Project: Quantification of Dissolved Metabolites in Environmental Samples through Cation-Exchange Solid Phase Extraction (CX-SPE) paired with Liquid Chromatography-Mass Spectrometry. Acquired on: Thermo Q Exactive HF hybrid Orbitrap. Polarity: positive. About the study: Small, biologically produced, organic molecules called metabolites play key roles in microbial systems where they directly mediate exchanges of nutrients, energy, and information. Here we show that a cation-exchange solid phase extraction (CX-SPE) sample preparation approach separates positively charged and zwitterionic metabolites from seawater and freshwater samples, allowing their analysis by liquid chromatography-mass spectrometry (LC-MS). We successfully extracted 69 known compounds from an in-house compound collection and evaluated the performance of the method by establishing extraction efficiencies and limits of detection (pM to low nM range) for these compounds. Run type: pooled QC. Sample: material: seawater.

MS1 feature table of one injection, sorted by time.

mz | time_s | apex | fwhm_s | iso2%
76.076 | 734 | 4.8e4 | 6 | -
86.072 | 734 | 4.8e4 | 6 | -
100.040 | 734 | 4.2e4 | 7 | -
181.145 | 734 | 4.2e4 | 9 | -
157.134 | 734 | 3.9e4 | 25 | -
127.051 | 734 | 3.9e4 | 6 | -
180.109 | 734 | 3.8e4 | 6 | -
164.119 | 734 | 3.6e4 | 6 | -
137.108 | 734 | 3.5e4 | 5 | -
230.150 | 734 | 3.4e4 | 26 | -
158.986 | 734 | 3.3e4 | 9 | -
189.114 | 734 | 3.1e4 | 8 | -
133.064 | 734 | 2.7e4 | 156 | -
115.965 | 734 | 2.6e4 | 10 | -
201.033 | 734 | 2.4e4 | 12 | -
246.135 | 734 | 2.4e4 | 5 | -
245.114 | 734 | 2.3e4 | 30 | -
185.129 | 734 | 2.1e4 | 12 | -
99.067 | 735 | 1.2e5 | 4 | -
163.098 | 735 | 1.1e5 | 5 | -
139.098 | 735 | 1.1e5 | 5 | -
153.114 | 735 | 1.0e5 | 5 | -
114.067 | 735 | 9.8e4 | 4 | -
141.103 | 735 | 8.4e4 | 4 | -
139.087 | 735 | 8.3e4 | 5 | -
195.124 | 735 | 8.1e4 | 6 | -
167.093 | 735 | 8.0e4 | 4 | -
146.118 | 735 | 7.3e4 | 5 | -
146.093 | 735 | 7.0e4 | 5 | -
149.083 | 735 | 6.9e4 | 5 | -
100.051 | 735 | 6.6e4 | 4 | -
138.067 | 735 | 6.4e4 | 5 | -
175.098 | 735 | 5.7e4 | 5 | -
207.125 | 735 | 5.5e4 | 7 | -
155.082 | 735 | 5.1e4 | 4 | -
141.114 | 735 | 4.2e4 | 6 | -
153.103 | 735 | 4.2e4 | 8 | -
147.077 | 735 | 4.1e4 | 6 | -
159.113 | 735 | 4.0e4 | 11 | -
134.072 | 735 | 4.0e4 | 7 | -
91.051 | 735 | 3.9e4 | 180 | -
174.088 | 735 | 3.4e4 | 6 | -
216.125 | 735 | 3.3e4 | 7 | -
137.071 | 735 | 3.2e4 | 6 | -
131.118 | 735 | 2.5e4 | 34 | -
121.077 | 735 | 2.4e4 | 9 | -
134.045 | 736 | 5.4e4 | 19 | -
108.056 | 736 | 4.0e4 | 5 | -
161.092 | 736 | 4.0e4 | 6 | -
382.878 | 736 | 2.7e4 | 124 | -
176.140 | 736 | 2.4e4 | 11 | -
148.097 | 736 | 1.8e4 | 85 | -
107.967 | 736 | 1.8e4 | 127 | -
217.108 | 736 | 1.5e4 | 37 | -
347.139 | 738 | 1.6e4 | 6 | -
416.374 | 738 | 1.4e4 | 10 | -
279.903 | 738 | 1.5e4 | 9 | -
164.107 | 739 | 1.5e4 | 5 | -
75.094 | 739 | 1.4e4 | 10 | -
322.868 | 740 | 2.2e4 | 114 | -
405.054 | 740 | 2.0e4 | 57 | -
232.912 | 740 | 1.4e4 | 8 | -
105.045 | 742 | 6.4e4 | 11 | -
213.095 | 742 | 3.4e4 | 21 | -
533.444 | 742 | 1.8e4 | 374 | -
198.149 | 742 | 1.7e4 | 15 | -
243.150 | 742 | 1.7e4 | 108 | -
374.029 | 742 | 1.6e4 | 31 | -
399.892 | 742 | 1.5e4 | 13 | -
229.200 | 742 | 1.4e4 | 16 | -
316.015 | 744 | 1.4e4 | 9 | -
106.053 | 744 | 3.9e4 | 30 | -
339.039 | 745 | 2.5e4 | 12 | -
232.062 | 745 | 2.0e4 | 52 | -
401.888 | 745 | 1.5e4 | 27 | -
354.027 | 745 | 1.5e4 | 12 | -
317.057 | 746 | 1.2e5 | 12 | -
276.896 | 746 | 1.7e4 | 100 | -
273.120 | 746 | 1.5e4 | 7 | -
367.992 | 746 | 1.4e4 | 7 | -
102.067 | 747 | 8.0e4 | 7 | -
346.010 | 747 | 6.3e4 | 13 | -
144.113 | 747 | 2.8e4 | 14 | -
241.031 | 747 | 2.1e4 | 27 | -
615.262 | 747 | 1.7e4 | 13 | -
181.109 | 747 | 1.7e4 | 13 | -
132.077 | 747 | 1.6e4 | 9 | -
123.067 | 747 | 1.5e4 | 8 | -
177.114 | 747 | 1.5e4 | 11 | -
130.098 | 748 | 5.3e4 | 8 | -
114.103 | 748 | 4.8e4 | 8 | -
99.067 | 748 | 2.1e4 | 16 | -
198.038 | 748 | 2.1e4 | 12 | -
153.114 | 748 | 2.0e4 | 9 | -
361.021 | 748 | 2.0e4 | 11 | -
158.093 | 748 | 1.7e4 | 5 | -
219.048 | 748 | 1.6e4 | 136 | -
275.278 | 748 | 1.5e4 | 14 | -
127.098 | 748 | 1.5e4 | 11 | -
155.093 | 748 | 1.4e4 | 10 | -
130.061 | 749 | 1.8e4 | 14 | -
108.081 | 749 | 1.7e4 | 441 | -
179.093 | 749 | 1.7e4 | 8 | -
172.108 | 749 | 1.6e4 | 9 | -
74.080 | 749 | 1.6e4 | 5 | -
183.125 | 749 | 1.6e4 | 5 | -
98.080 | 749 | 1.5e4 | 10 | -
162.103 | 749 | 1.4e4 | 19 | -
134.072 | 750 | 1.7e4 | 51 | -
112.096 | 750 | 1.5e4 | 18 | -
160.108 | 750 | 1.5e4 | 17 | -
587.751 | 751 | 2.7e4 | 54 | -
560.080 | 751 | 2.3e4 | 12 | -
402.884 | 751 | 1.9e4 | 29 | -
180.114 | 751 | 1.6e4 | 11 | -
162.113 | 751 | 1.6e4 | 14 | -
105.045 | 752 | 6.3e4 | 17 | -
354.012 | 752 | 3.0e4 | 15 | -
79.042 | 752 | 1.7e4 | 88 | -
317.998 | 752 | 1.7e4 | 33 | -
182.166 | 752 | 1.6e4 | 14 | -
252.026 | 753 | 4.6e4 | 241 | -
176.056 | 753 | 1.8e4 | 9 | -
87.045 | 755 | 6.9e4 | 17 | -
98.985 | 755 | 2.8e4 | 28 | -
214.127 | 755 | 1.8e4 | 126 | -
202.922 | 755 | 1.5e4 | 19 | -
224.100 | 756 | 1.6e4 | 19 | -
424.025 | 756 | 1.5e4 | 24 | -
114.055 | 756 | 1.4e4 | 17 | -
354.994 | 757 | 2.1e4 | 66 | -
428.276 | 757 | 1.6e4 | 22 | -
230.248 | 757 | 1.6e4 | 23 | -
262.901 | 757 | 1.4e4 | 26 | -
358.163 | 758 | 1.7e4 | 45 | -
370.963 | 758 | 1.5e4 | 12 | -
304.900 | 758 | 1.5e4 | 14 | -
483.111 | 759 | 4.9e4 | 12 | -
415.212 | 759 | 2.0e4 | 180 | -
336.181 | 759 | 1.4e4 | 52 | -
376.143 | 760 | 7.8e4 | 11 | -
435.105 | 760 | 4.7e4 | 11 | -
198.149 | 760 | 1.6e4 | 11 | -
399.129 | 761 | 9.3e4 | 13 | -
371.187 | 761 | 5.6e4 | 11 | -
393.120 | 761 | 2.3e4 | 11 | -
337.154 | 761 | 2.2e4 | 10 | -
505.093 | 761 | 1.8e4 | 7 | -
527.159 | 761 | 1.6e4 | 13 | -
588.232 | 762 | 4.3e4 | 11 | -
461.129 | 762 | 4.1e4 | 11 | -
457.087 | 762 | 1.9e4 | 10 | -
213.094 | 764 | 2.9e4 | 12 | -
349.018 | 764 | 1.8e4 | 12 | -
416.374 | 765 | 1.6e4 | 69 | -
604.276 | 765 | 1.5e4 | 16 | -
139.076 | 765 | 1.5e4 | 35 | -
246.964 | 768 | 2.1e4 | 11 | -
330.937 | 768 | 1.7e4 | 8 | -
329.014 | 769 | 1.6e4 | 6 | -
167.023 | 770 | 1.0e5 | 12 | -
228.998 | 770 | 7.7e4 | 12 | -
162.998 | 771 | 7.7e4 | 12 | -
290.944 | 771 | 3.2e4 | 12 | -
378.112 | 771 | 3.1e4 | 11 | -
400.093 | 771 | 2.4e4 | 10 | -
213.976 | 771 | 1.7e4 | 10 | -
204.979 | 771 | 1.4e4 | 9 | -
216.995 | 772 | 6.8e4 | 12 | -
127.026 | 772 | 3.8e4 | 12 | -
294.970 | 772 | 3.7e4 | 12 | -
170.012 | 772 | 3.3e4 | 10 | -
396.068 | 772 | 2.2e4 | 10 | -
608.090 | 772 | 2.2e4 | 12 | -
251.055 | 772 | 1.6e4 | 19 | -
242.939 | 772 | 1.5e4 | 11 | -
432.239 | 772 | 1.5e4 | 111 | -
350.996 | 772 | 1.4e4 | 7 | -
200.954 | 772 | 1.4e4 | 6 | -
181.034 | 773 | 8.4e4 | 318 | -
224.973 | 773 | 5.6e4 | 12 | -
238.977 | 773 | 4.4e4 | 12 | -
374.086 | 773 | 2.2e4 | 12 | -
334.962 | 773 | 1.8e4 | 10 | -
223.075 | 774 | 1.8e4 | 17 | -
105.045 | 777 | 5.8e4 | 6 | -
428.038 | 781 | 1.5e4 | 15 | -
103.956 | 782 | 1.9e4 | 174 | -
78.956 | 783 | 4.7e4 | 219 | -
265.104 | 784 | 1.4e4 | 9 | -
168.030 | 785 | 4.1e4 | 27 | -
424.024 | 785 | 1.6e4 | 79 | -
294.952 | 787 | 4.8e4 | 242 | -
213.095 | 787 | 2.8e4 | 23 | -
105.045 | 788 | 5.7e4 | 10 | -
338.871 | 788 | 1.4e4 | 10 | -
262.901 | 791 | 1.4e4 | 49 | -
292.015 | 796 | 1.6e4 | 15 | -
130.098 | 798 | 2.3e4 | 8 | -
220.926 | 798 | 1.4e4 | 21 | -
116.082 | 798 | 1.4e4 | 21 | -
424.865 | 799 | 1.6e4 | 49 | -
402.017 | 800 | 3.5e4 | 87 | -
222.951 | 800 | 1.9e4 | 163 | -
105.045 | 802 | 6.2e4 | 13 | -
202.922 | 803 | 2.3e4 | 93 | -
340.042 | 803 | 2.1e4 | 130 | -
176.140 | 803 | 1.6e4 | 87 | -
312.276 | 804 | 2.0e4 | 145 | -
362.024 | 805 | 5.9e4 | 94 | -
131.071 | 805 | 3.2e4 | 16 | -
193.090 | 806 | 1.0e5 | 18 | -
419.983 | 806 | 1.7e4 | 61 | -
317.998 | 807 | 1.8e4 | 90 | -
294.874 | 807 | 1.7e4 | 82 | -
106.053 | 808 | 3.5e4 | 220 | -
210.930 | 809 | 1.7e4 | 130 | -
536.166 | 810 | 1.4e4 | 36 | -
296.053 | 811 | 6.4e4 | 94 | -
270.909 | 811 | 1.5e4 | 44 | -
162.929 | 811 | 1.4e4 | 15 | -
340.883 | 812 | 5.6e4 | 88 | -
114.103 | 812 | 2.5e4 | 10 | -
116.082 | 812 | 2.1e4 | 6 | -
380.901 | 812 | 1.8e4 | 76 | -
167.093 | 812 | 1.5e4 | 20 | -
165.991 | 813 | 1.6e4 | 113 | -
178.993 | 813 | 4.5e4 | 28 | -
130.098 | 816 | 2.7e4 | 15 | -
88.088 | 816 | 1.6e4 | 17 | -
291.130 | 818 | 4.4e4 | 11 | -
118.069 | 818 | 2.6e4 | 217 | -
213.094 | 818 | 2.6e4 | 43 | -
200.975 | 819 | 3.5e4 | 28 | -
240.968 | 819 | 1.6e4 | 32 | -
380.876 | 820 | 2.3e4 | 83 | -
84.081 | 820 | 1.8e4 | 45 | -
112.062 | 822 | 3.1e4 | 24 | -
120.056 | 822 | 2.1e4 | 19 | -
121.967 | 822 | 1.5e4 | 87 | -
106.066 | 822 | 1.4e4 | 15 | -
92.071 | 823 | 3.9e4 | 345 | -
296.919 | 823 | 3.6e4 | 89 | -
292.877 | 824 | 4.7e4 | 90 | -
184.920 | 824 | 2.9e4 | 114 | -
290.885 | 825 | 2.6e4 | 90 | -
186.913 | 826 | 3.7e4 | 90 | -
179.064 | 826 | 1.4e4 | 41 | -
288.290 | 827 | 2.0e4 | 309 | -
97.051 | 827 | 1.5e4 | 21 | -
208.935 | 828 | 3.5e4 | 157 | -
332.870 | 828 | 2.1e4 | 86 | -
202.934 | 829 | 2.8e4 | 154 | -
159.031 | 829 | 1.4e4 | 25 | -
105.045 | 831 | 5.6e4 | 10 | -
130.958 | 831 | 2.2e4 | 128 | -
318.901 | 832 | 3.7e4 | 88 | -
115.051 | 832 | 1.5e4 | 17 | -
148.097 | 832 | 1.4e4 | 31 | -
402.884 | 833 | 2.6e4 | 73 | -
584.090 | 833 | 1.9e4 | 12 | -
357.990 | 833 | 1.8e4 | 126 | -
305.048 | 835 | 1.7e4 | 9 | -
540.212 | 836 | 1.8e4 | 32 | -
130.098 | 838 | 1.6e4 | 13 | -
384.222 | 838 | 1.5e4 | 105 | -
232.912 | 839 | 2.0e4 | 134 | -
180.982 | 839 | 1.8e4 | 156 | -
246.965 | 840 | 2.0e4 | 15 | -
156.102 | 840 | 1.4e4 | 60 | -
364.066 | 841 | 2.2e4 | 12 | -
268.947 | 841 | 1.7e4 | 11 | -
356.857 | 841 | 1.5e4 | 26 | -
60.057 | 842 | 1.4e4 | 17 | -
146.926 | 844 | 2.4e4 | 94 | -
120.941 | 845 | 1.8e4 | 167 | -
722.511 | 845 | 1.4e4 | 21 | -
226.905 | 846 | 3.2e4 | 95 | -
244.933 | 846 | 1.5e4 | 38 | -
75.094 | 847 | 1.4e4 | 33 | -
115.051 | 847 | 1.4e4 | 5 | -
222.880 | 849 | 1.4e4 | 28 | -
250.892 | 850 | 4.9e4 | 91 | -
230.917 | 850 | 4.6e4 | 156 | -
142.948 | 850 | 2.3e4 | 53 | -
422.870 | 850 | 2.0e4 | 97 | -
243.150 | 850 | 1.4e4 | 5 | -
174.113 | 851 | 1.7e4 | 304 | -
164.930 | 853 | 2.9e4 | 74 | -
344.893 | 853 | 1.4e4 | 40 | -
170.097 | 853 | 1.4e4 | 21 | -
194.988 | 854 | 2.4e4 | 28 | -
105.045 | 857 | 5.9e4 | 17 | -
146.118 | 857 | 1.4e4 | 15 | -
276.962 | 858 | 2.2e4 | 45 | -
304.900 | 858 | 1.7e4 | 108 | -
322.911 | 860 | 2.5e4 | 213 | -
232.926 | 860 | 2.0e4 | 13 | -
216.970 | 860 | 1.7e4 | 22 | -
213.094 | 861 | 2.2e4 | 8 | -
298.944 | 862 | 1.4e4 | 33 | -
432.239 | 863 | 1.4e4 | 32 | -
164.971 | 864 | 1.8e4 | 176 | -
480.035 | 865 | 1.9e4 | 13 | -
130.098 | 865 | 1.7e4 | 12 | -
308.940 | 866 | 8.4e4 | 13 | -
105.045 | 866 | 5.1e4 | 7 | -
374.912 | 866 | 3.1e4 | 14 | -
306.921 | 866 | 1.4e4 | 9 | -
286.958 | 867 | 3.5e4 | 13 | -
304.924 | 867 | 3.4e4 | 14 | -
247.969 | 867 | 3.3e4 | 13 | -
309.974 | 867 | 3.2e4 | 14 | -
364.936 | 867 | 1.7e4 | 11 | -
470.941 | 868 | 7.1e4 | 11 | -
458.054 | 868 | 6.0e4 | 14 | -
326.906 | 868 | 1.9e4 | 10 | -
352.930 | 868 | 1.7e4 | 11 | -
262.939 | 869 | 3.5e4 | 13 | -
448.960 | 869 | 1.9e4 | 7 | -
366.915 | 870 | 6.6e4 | 15 | -
284.921 | 870 | 2.5e4 | 14 | -
232.998 | 870 | 2.4e4 | 54 | -
172.976 | 870 | 2.2e4 | 54 | -
416.374 | 870 | 1.7e4 | 75 | -
140.986 | 871 | 1.2e5 | 72 | -
145.986 | 871 | 2.4e4 | 217 | -
248.961 | 871 | 2.4e4 | 12 | -
578.003 | 871 | 1.7e4 | 10 | -
358.943 | 872 | 4.9e4 | 10 | -
380.924 | 872 | 4.2e4 | 11 | -
388.896 | 874 | 3.5e4 | 16 | -
302.906 | 874 | 2.9e4 | 16 | -
142.948 | 874 | 1.6e4 | 10 | -
167.997 | 875 | 1.9e4 | 62 | -
172.923 | 876 | 2.2e4 | 21 | -
105.045 | 878 | 5.5e4 | 11 | -
346.055 | 879 | 5.3e4 | 16 | -
262.913 | 879 | 5.0e4 | 17 | -
268.926 | 879 | 3.4e4 | 14 | -
368.037 | 879 | 2.8e4 | 14 | -
380.903 | 879 | 1.5e4 | 7 | -
134.967 | 880 | 1.0e5 | 19 | -
196.941 | 880 | 9.2e4 | 18 | -
290.908 | 880 | 2.8e4 | 11 | -
402.885 | 880 | 1.4e4 | 9 | -
613.160 | 881 | 1.5e4 | 12 | -
275.278 | 881 | 1.5e4 | 24 | -
212.915 | 881 | 1.5e4 | 12 | -
338.873 | 882 | 2.1e4 | 17 | -
388.876 | 883 | 1.8e4 | 15 | -
276.898 | 884 | 9.3e4 | 16 | -
112.062 | 884 | 6.7e4 | 14 | -
96.056 | 884 | 6.3e4 | 15 | -
120.056 | 884 | 3.2e4 | 19 | -
310.878 | 884 | 2.8e4 | 18 | -
97.051 | 884 | 2.1e4 | 22 | -
84.081 | 884 | 1.6e4 | 91 | -
360.868 | 884 | 1.5e4 | 11 | -
148.112 | 884 | 1.4e4 | 7 | -
298.880 | 885 | 6.4e4 | 16 | -
222.880 | 885 | 1.8e4 | 18 | -
254.916 | 885 | 1.7e4 | 12 | -
239.150 | 885 | 1.6e4 | 52 | -
292.872 | 885 | 1.4e4 | 7 | -
270.885 | 886 | 6.3e4 | 17 | -
220.887 | 886 | 2.8e4 | 17 | -
418.829 | 886 | 2.3e4 | 12 | -
466.004 | 886 | 1.8e4 | 15 | -
487.986 | 886 | 1.7e4 | 14 | -
108.045 | 887 | 1.9e4 | 26 | -
144.081 | 887 | 1.8e4 | 20 | -
198.149 | 887 | 1.8e4 | 151 | -
166.917 | 888 | 3.9e4 | 18 | -
376.009 | 888 | 3.3e4 | 17 | -
346.845 | 888 | 2.8e4 | 10 | -
108.056 | 888 | 1.5e4 | 40 | -
322.826 | 889 | 2.1e4 | 14 | -
135.067 | 889 | 1.4e4 | 12 | -
396.847 | 890 | 3.2e4 | 13 | -
101.116 | 890 | 1.8e4 | 189 | -
306.852 | 890 | 1.1e5 | 14 | -
426.802 | 890 | 3.9e4 | 11 | -
420.878 | 890 | 1.9e4 | 14 | -
428.276 | 890 | 1.6e4 | 25 | -
205.947 | 890 | 1.6e4 | 15 | -
141.091 | 890 | 1.4e4 | 97 | -
442.860 | 890 | 1.4e4 | 12 | -
207.109 | 892 | 6.4e4 | 13 | -
495.958 | 892 | 2.6e4 | 14 | -
691.103 | 892 | 2.7e4 | 15 | -
420.794 | 892 | 2.1e4 | 27 | -
546.751 | 892 | 2.0e4 | 6 | -
224.100 | 892 | 1.8e4 | 212 | -
118.117 | 892 | 1.7e4 | 34 | -
180.102 | 892 | 1.6e4 | 119 | -
342.901 | 892 | 1.6e4 | 10 | -
448.784 | 892 | 1.5e4 | 7 | -
404.820 | 893 | 1.1e5 | 14 | -
524.770 | 893 | 5.2e4 | 10 | -
